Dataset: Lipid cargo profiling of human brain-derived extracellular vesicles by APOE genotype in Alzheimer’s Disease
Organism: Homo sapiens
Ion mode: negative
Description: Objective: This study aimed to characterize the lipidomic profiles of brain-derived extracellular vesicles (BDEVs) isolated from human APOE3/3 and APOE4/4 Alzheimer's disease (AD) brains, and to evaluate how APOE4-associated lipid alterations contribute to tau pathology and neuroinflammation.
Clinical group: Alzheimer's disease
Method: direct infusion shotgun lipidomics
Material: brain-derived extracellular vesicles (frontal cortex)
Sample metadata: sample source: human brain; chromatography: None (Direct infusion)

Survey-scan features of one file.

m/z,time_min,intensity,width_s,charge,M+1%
787.857,2.12,4.7e4,5,-,-
710.953,2.12,4.4e4,10,-,-
708.939,2.15,6.2e4,6,-,-
797.535,2.15,5.7e4,6,-,-
596.322,2.15,4.1e4,8,-,-
650.945,2.16,6.2e4,5,-,-
581.435,2.16,6.1e4,13,-,-
821.537,2.16,6.0e4,3,-,-
988.847,2.16,5.9e4,8,-,-
700.502,2.16,5.8e4,14,-,-
976.426,2.16,5.3e4,3,-,-
678.437,2.16,5.3e4,5,-,-
940.832,2.16,4.7e4,4,-,-
930.503,2.16,4.6e4,12,-,-
563.337,2.16,4.4e4,5,-,-
765.529,2.18,5.1e4,4,-,-
914.641,2.21,5.5e4,5,-,-
959.426,2.22,6.2e4,4,-,-
762.568,2.22,6.2e4,8,-,-
830.521,2.22,6.1e4,5,-,-
728.562,2.22,6.0e4,13,-,-
827.566,2.22,5.9e4,16,-,-
654.561,2.22,5.9e4,3,-,-
622.337,2.22,5.9e4,2,-,-
758.500,2.22,5.6e4,7,-,-
791.942,2.22,4.2e4,7,-,-
909.429,2.22,6.2e4,4,-,-
648.353,2.22,5.6e4,5,-,-
899.531,2.22,5.3e4,4,-,-
828.539,2.22,4.9e4,6,-,-
584.519,2.22,4.8e4,9,-,-
828.504,2.23,6.1e4,5,-,-
949.568,2.23,5.7e4,21,-,-
912.490,2.23,5.3e4,18,-,-
940.833,2.23,4.7e4,3,-,-
805.523,2.23,4.4e4,5,-,-
936.844,2.24,4.9e4,7,-,-
841.932,2.24,4.4e4,5,-,-
575.959,2.24,4.3e4,6,-,-
581.435,2.26,4.2e4,4,-,-
826.560,2.30,5.5e4,6,-,-
558.956,2.30,5.4e4,8,-,-
743.443,2.30,5.3e4,9,-,-
874.511,2.30,3.6e4,5,-,-
604.364,2.31,4.0e4,4,-,-
654.561,2.31,3.7e4,5,-,-
797.519,2.32,5.3e4,6,-,-
652.385,2.32,4.0e4,6,-,-
836.398,2.34,4.5e4,5,-,-
838.596,2.35,6.1e4,12,-,-
950.534,2.35,3.7e4,5,-,-
658.528,2.35,6.1e4,6,-,-
690.364,2.35,5.9e4,14,-,-
795.599,2.35,5.9e4,3,-,-
801.514,2.35,5.8e4,42,-,-
721.505,2.35,5.8e4,10,-,-
614.530,2.35,5.6e4,4,-,-
648.353,2.35,5.4e4,6,-,-
845.539,2.35,5.2e4,14,-,-
826.436,2.35,5.2e4,6,-,-
703.508,2.35,4.9e4,6,-,-
821.859,2.35,4.6e4,3,-,-
904.558,2.35,4.3e4,6,-,-
868.609,2.36,6.2e4,15,-,-
581.436,2.36,5.9e4,10,-,-
901.528,2.36,5.5e4,9,-,-
762.568,2.36,5.3e4,4,-,-
807.504,2.36,5.2e4,5,-,-
603.477,2.36,4.4e4,3,-,-
910.941,2.36,3.7e4,4,-,-
681.580,2.37,5.5e4,13,-,-
838.526,2.37,4.9e4,28,-,-
787.857,2.37,3.6e4,5,-,-
693.447,2.38,5.5e4,4,-,-
842.554,2.38,4.0e4,4,-,-
654.561,2.39,4.9e4,6,-,-
624.353,2.42,5.2e4,12,-,-
624.317,2.42,4.0e4,5,-,-
664.385,2.42,6.1e4,11,-,-
779.545,2.42,5.7e4,14,-,-
765.529,2.42,5.6e4,6,-,-
757.504,2.42,5.6e4,7,-,-
872.569,2.42,5.5e4,7,-,-
874.547,2.42,5.3e4,6,-,-
632.359,2.42,4.8e4,5,-,-
981.558,2.42,4.6e4,12,-,-
868.501,2.43,6.1e4,6,-,-
591.404,2.43,6.0e4,12,-,-
749.533,2.43,6.0e4,18,-,-
704.380,2.43,5.8e4,9,-,-
912.527,2.43,5.8e4,14,-,-
840.504,2.43,5.7e4,11,-,-
845.613,2.43,5.5e4,13,-,-
734.501,2.43,5.3e4,5,-,-
915.545,2.43,5.2e4,6,-,-
700.990,2.43,5.0e4,4,-,-
682.359,2.43,4.9e4,7,-,-
821.859,2.43,4.9e4,24,-,-
595.890,2.43,4.5e4,4,-,-
890.541,2.43,4.4e4,5,-,-
